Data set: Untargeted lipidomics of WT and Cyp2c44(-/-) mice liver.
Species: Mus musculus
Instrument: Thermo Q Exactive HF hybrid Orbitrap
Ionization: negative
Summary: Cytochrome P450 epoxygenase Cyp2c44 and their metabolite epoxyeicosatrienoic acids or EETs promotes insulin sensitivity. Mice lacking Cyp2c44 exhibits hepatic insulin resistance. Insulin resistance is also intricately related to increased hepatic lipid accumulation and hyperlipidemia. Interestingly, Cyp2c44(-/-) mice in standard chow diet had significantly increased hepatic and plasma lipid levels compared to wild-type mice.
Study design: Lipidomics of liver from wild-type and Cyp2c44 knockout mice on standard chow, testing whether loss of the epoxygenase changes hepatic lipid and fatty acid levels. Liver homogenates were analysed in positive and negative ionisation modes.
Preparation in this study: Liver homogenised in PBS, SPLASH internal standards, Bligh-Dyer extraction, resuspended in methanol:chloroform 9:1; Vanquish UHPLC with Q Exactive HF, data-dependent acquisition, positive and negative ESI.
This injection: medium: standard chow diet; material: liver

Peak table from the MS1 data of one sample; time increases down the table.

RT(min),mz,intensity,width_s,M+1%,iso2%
5.89,329.125,5.3e5,5,-,-
5.89,243.088,5.3e5,6,-,-
5.89,565.411,5.2e5,6,-,-
5.89,459.224,5.2e5,4,-,-
5.89,347.172,5.2e5,6,-,-
5.89,333.156,5.1e5,5,-,-
5.89,609.437,5.1e5,5,-,-
5.89,391.162,5.1e5,5,-,-
5.89,383.281,5.1e5,5,-,-
5.89,417.214,5.0e5,5,-,-
5.89,391.199,4.9e5,4,-,-
5.89,367.286,4.9e5,6,-,-
5.89,375.203,4.9e5,5,-,-
5.89,355.322,4.9e5,5,-,-
5.89,653.464,4.9e5,6,-,-
5.89,403.162,4.8e5,4,-,-
5.89,637.469,4.8e5,11,63,-
5.89,447.188,4.8e5,4,-,-
5.89,415.198,4.8e5,5,-,-
5.89,445.209,4.8e5,5,-,-
5.89,303.109,4.8e5,7,-,-
5.89,343.177,4.8e5,5,-,-
5.89,393.138,4.8e5,4,-,-
5.89,259.082,4.7e5,7,-,-
5.89,313.166,4.7e5,5,-,-
5.89,429.213,4.7e5,5,-,-
5.89,359.136,4.7e5,5,-,-
5.89,327.146,4.7e5,6,-,-
5.89,331.177,4.7e5,5,-,-
5.89,413.328,4.7e5,5,-,-
5.89,315.110,4.6e5,6,-,-
5.89,447.224,4.5e5,5,-,-
5.89,283.119,4.5e5,7,-,-
5.89,427.380,4.5e5,5,-,-
5.89,241.108,4.5e5,6,-,-
5.89,417.178,4.4e5,5,-,-
5.89,551.397,4.4e5,5,-,-
5.89,357.193,4.4e5,5,-,-
5.89,275.114,4.3e5,12,-,-
5.89,385.188,4.3e5,5,-,-
5.89,355.286,4.3e5,12,-,-
5.89,325.218,4.2e5,7,-,-
5.89,385.260,4.2e5,4,-,-
5.89,641.463,4.2e5,11,-,-
5.89,299.187,4.1e5,6,-,-
5.89,229.072,4.1e5,7,-,-
5.89,475.219,4.1e5,5,-,-
5.89,301.094,4.1e5,6,-,-
5.89,385.297,4.1e5,6,-,-
5.89,535.401,4.0e5,7,-,-
5.89,297.135,4.0e5,5,-,-
5.89,271.083,4.0e5,6,-,-
5.89,445.245,4.0e5,5,-,-
5.89,405.178,4.0e5,4,-,-
5.89,618.342,4.0e5,5,-,-
5.89,315.255,3.8e5,4,-,-
5.89,303.146,3.8e5,6,-,-
5.89,257.140,3.8e5,12,-,-
5.89,285.135,3.7e5,6,-,-
5.89,463.220,3.7e5,4,-,-
5.89,491.375,3.6e5,6,-,-
5.89,261.098,3.6e5,16,-,-
5.89,585.438,3.6e5,7,-,-
5.89,429.177,3.6e5,7,-,-
5.89,389.147,3.6e5,4,-,-
5.89,471.370,3.6e5,6,-,-
5.89,412.352,3.5e5,6,-,-
5.89,315.182,3.5e5,6,-,-
5.89,413.182,3.5e5,5,-,-
5.89,275.151,3.4e5,5,-,-
5.89,243.124,3.4e5,7,-,-
5.89,355.141,3.4e5,6,-,-
5.89,461.204,3.4e5,6,-,-
5.89,363.167,3.4e5,4,-,-
5.89,201.077,3.4e5,42,-,-
5.89,503.251,3.4e5,6,-,-
5.89,557.407,3.4e5,5,-,-
5.89,361.188,3.4e5,6,-,-
5.89,621.473,3.3e5,6,-,-
5.89,245.067,3.3e5,6,-,-
5.89,385.151,3.3e5,5,-,-
5.89,409.297,3.3e5,4,-,-
5.89,213.077,3.2e5,86,-,-
5.89,227.093,3.2e5,60,-,-
5.89,627.447,3.2e5,6,-,-
5.89,353.307,3.2e5,5,-,-
5.89,319.141,3.2e5,6,-,-
5.89,269.103,3.2e5,11,-,-
5.89,505.266,3.2e5,7,-,-
5.89,499.366,3.1e5,5,-,-
5.89,243.160,3.1e5,12,-,-
5.89,355.177,3.1e5,5,-,-
5.89,327.110,3.1e5,5,-,-
5.89,429.287,3.1e5,6,-,-
5.89,571.422,3.1e5,5,-,-
5.89,345.120,3.1e5,5,-,-
5.89,415.234,3.1e5,14,-,-
5.89,287.151,3.0e5,9,-,-
5.89,203.056,3.0e5,7,-,-
5.89,455.339,3.0e5,6,-,-
5.89,489.235,3.0e5,5,-,-
5.89,419.229,3.0e5,9,-,-
5.89,341.198,3.0e5,5,-,-
5.89,325.239,3.0e5,7,-,-
5.89,325.130,2.9e5,7,-,-
5.89,669.494,2.9e5,6,-,-
5.89,443.229,2.9e5,6,-,-
5.89,255.124,2.9e5,11,-,-
5.89,369.156,2.9e5,5,-,-
5.89,653.428,2.8e5,6,-,-
5.89,247.119,2.8e5,7,-,-
5.89,381.302,2.8e5,7,-,-
5.89,371.208,2.8e5,9,-,-
5.89,497.350,2.8e5,5,-,-
5.89,269.176,2.8e5,13,-,-
5.89,215.056,2.8e5,7,-,-
5.89,291.145,2.8e5,7,-,-
5.89,341.125,2.7e5,7,-,-
5.89,457.281,2.7e5,9,-,-
5.89,507.370,2.7e5,6,-,-
5.89,341.161,2.7e5,6,-,-
5.89,543.428,2.7e5,6,-,-
5.89,285.208,2.7e5,12,-,-
5.89,443.193,2.7e5,13,-,-
5.89,473.240,2.7e5,19,-,-
5.89,248.961,2.6e5,12,-,-
5.89,523.436,2.6e5,14,-,-
5.89,413.292,2.6e5,4,-,-
5.89,311.151,2.6e5,8,-,-
5.89,401.218,2.6e5,7,-,-
5.89,473.203,2.6e5,4,-,-
5.89,567.391,2.6e5,6,-,-
5.89,669.458,2.6e5,7,-,-
5.89,389.219,2.5e5,18,-,-
5.89,343.213,2.5e5,10,-,-
5.89,621.439,2.5e5,7,-,-
5.89,371.281,2.5e5,6,-,-
5.89,513.381,2.5e5,19,-,-
5.89,305.125,2.5e5,7,-,-
5.89,651.448,2.5e5,7,-,-
5.89,311.115,2.5e5,6,-,-
5.89,241.072,2.5e5,24,-,-
5.89,456.379,2.5e5,10,-,-
5.89,217.072,2.5e5,21,-,-
5.89,665.500,2.5e5,14,-,-
5.89,301.167,2.5e5,11,-,-
5.89,679.479,2.5e5,12,-,-
5.89,499.402,2.4e5,11,-,-
5.89,213.017,2.4e5,15,-,-
5.89,457.208,2.3e5,10,-,-
5.89,297.208,2.3e5,10,-,-
5.89,297.172,2.3e5,14,-,-
5.89,201.114,2.3e5,32,-,-
5.89,285.171,2.3e5,12,-,-
5.89,297.099,2.3e5,4,-,-
5.89,665.464,2.3e5,10,-,-
5.89,655.442,2.2e5,19,-,-
5.89,283.155,2.2e5,10,-,-
5.91,537.321,9.8e5,4,-,-
5.91,415.271,9.5e5,4,-,-
5.91,580.362,8.6e5,6,-,-
5.91,397.260,8.6e5,3,-,-
5.91,313.239,6.8e5,7,-,-
5.91,465.395,5.8e5,8,-,-
5.91,435.348,4.1e5,6,-,-
5.91,792.468,3.7e5,5,-,-
5.91,757.415,3.7e5,6,-,-
5.91,521.386,3.2e5,6,-,-
5.91,715.368,2.8e5,4,-,-
5.91,946.532,2.3e5,14,-,-
5.91,487.256,2.1e5,15,-,-
5.92,439.343,1.4e6,6,26,-
5.92,271.156,1.7e5,13,-,-
5.92,657.457,1.6e5,10,-,-
5.94,401.291,6.7e5,7,-,-
5.94,534.283,5.0e5,4,-,-
5.94,367.322,4.8e5,8,-,-
5.94,651.520,4.0e5,4,-,-
5.94,978.522,1.7e5,7,-,-
5.94,227.129,1.5e5,8,-,-
5.96,595.495,1.1e6,3,-,-
5.96,335.218,6.1e5,4,-,-
5.96,770.463,3.6e5,4,-,-
5.96,550.316,2.8e5,7,-,-
5.98,416.285,1.0e6,5,-,-
5.98,343.250,7.2e5,5,-,-
5.98,621.334,5.2e5,5,63,-
5.98,503.352,3.9e5,8,-,-
5.98,259.155,1.4e5,8,-,-
5.98,723.506,1.3e5,7,-,-
5.98,223.134,1.2e5,6,-,-
5.98,200.120,1.1e5,6,-,-
6.00,275.086,1.1e6,5,-,-
6.00,259.091,8.7e5,5,-,-
6.00,303.082,7.2e5,5,-,-
6.00,343.286,2.8e5,5,-,-
6.00,530.371,2.4e5,7,-,-
6.00,409.164,1.3e5,7,-,-
6.00,215.129,1.3e5,6,-,-
6.00,241.145,1.3e5,7,-,-
